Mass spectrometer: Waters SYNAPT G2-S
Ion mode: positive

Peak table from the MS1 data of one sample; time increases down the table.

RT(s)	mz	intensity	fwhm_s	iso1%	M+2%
1056	291.143	6.2e2	4	-	-
1057	207.033	5.7e2	10	-	-
1057	404.310	5.3e2	6	-	-
1057	508.327	4.4e2	1	-	-
1057	559.883	3.9e2	2	-	-
1057	663.448	6.0e2	12	-	-
1057	377.181	5.4e2	6	-	-
1057	551.332	6.2e2	11	-	-
1057	454.435	4.0e2	4	-	-
1057	352.061	3.8e2	8	-	-
1058	371.241	6.5e2	8	-	-
1058	341.273	4.6e2	8	-	-
1058	563.387	3.9e2	7	-	-
1059	296.193	4.0e2	7	-	-
1059	309.330	3.5e2	4	-	-
1060	410.789	5.4e2	5	-	-
1060	294.216	4.7e2	6	-	-
1060	507.137	3.4e2	4	-	-
1060	435.247	3.8e2	1	-	-
1061	268.300	4.6e2	13	-	-
1061	375.257	4.0e2	8	-	-
1061	355.262	6.2e2	2	-	-
1061	240.986	5.7e2	3	-	-
1061	407.272	3.9e2	9	-	-
1061	507.322	6.0e2	3	-	-
1061	225.007	5.5e2	20	-	-
1061	564.332	5.4e2	3	-	-
1061	519.327	4.8e2	3	-	-
1061	373.274	4.4e2	4	-	-
1061	333.229	3.9e2	12	-	-
1062	451.354	3.7e2	2	-	-
1062	355.266	4.8e2	4	-	-
1062	441.303	4.2e2	8	-	-
1063	565.349	4.9e2	5	-	-
1063	82.999	4.2e2	1	-	-
1063	451.817	3.9e2	3	-	-
1063	489.286	3.9e2	3	-	-
1063	589.380	3.4e2	4	-	-
1064	559.384	5.8e2	2	-	-
1064	263.211	3.9e2	2	-	-
1064	353.054	3.7e2	11	-	-
1064	253.002	3.6e2	19	-	-
1065	254.164	3.7e2	1	-	-
1065	481.823	5.3e2	3	-	-
1065	467.283	4.0e2	2	-	-
1065	351.200	5.8e2	3	-	-
1065	320.085	5.2e2	2	-	-
1065	278.039	5.0e2	13	-	-
1065	423.297	4.4e2	5	-	-
1065	381.803	4.4e2	3	-	-
1065	157.975	4.1e2	13	-	-
1065	508.327	4.1e2	5	-	-
1066	373.755	5.2e2	7	-	-
1066	375.262	3.7e2	3	-	-
1066	744.507	4.8e2	2	-	-
1067	551.386	4.7e2	5	-	-
1067	234.005	4.6e2	4	-	-
1067	368.258	4.6e2	5	-	-
1067	531.323	5.6e2	4	-	-
1067	240.988	5.5e2	14	-	-
1067	261.110	4.9e2	3	-	-
1067	459.293	4.3e2	7	-	-
1067	488.352	3.8e2	4	-	-
1067	467.320	3.6e2	2	-	-
1067	485.279	4.2e2	7	-	-
1067	341.274	4.0e2	3	-	-
1068	279.062	3.9e2	4	-	-
1068	221.032	3.5e2	6	-	-
1068	551.322	3.4e2	3	-	-
1068	378.090	4.6e2	12	-	-
1068	394.271	4.4e2	2	-	-
1068	444.350	4.4e2	5	-	-
1068	305.033	3.8e2	3	-	-
1068	295.049	3.7e2	9	-	-
1068	353.354	4.8e2	3	-	-
1068	404.808	3.5e2	3	-	-
1069	158.013	6.6e2	13	-	-
1069	724.339	6.5e2	2	38	-
1069	294.254	4.2e2	4	-	-
1069	489.268	3.6e2	10	41	-
1069	338.228	3.5e2	9	-	-
1069	418.287	3.9e2	3	-	-
1069	562.314	3.7e2	1	-	-
1069	530.380	3.6e2	1	-	-
1069	531.316	3.6e2	3	-	-
1069	260.164	3.5e2	9	-	-
1069	664.445	3.8e2	4	-	-
1070	429.283	4.7e2	7	-	-
1070	407.220	4.5e2	2	-	-
1070	492.326	3.7e2	1	-	-
1070	407.272	3.5e2	2	-	-
1070	551.328	6.1e2	8	-	-
1070	142.036	4.2e2	1	-	-
1070	451.824	3.8e2	3	-	-
1070	765.370	4.3e2	2	-	-
1070	479.262	4.2e2	7	-	-
1070	458.819	4.1e2	4	-	-
1070	588.389	3.5e2	2	-	-
1070	565.348	5.9e2	4	-	-
1070	466.782	4.5e2	14	-	-
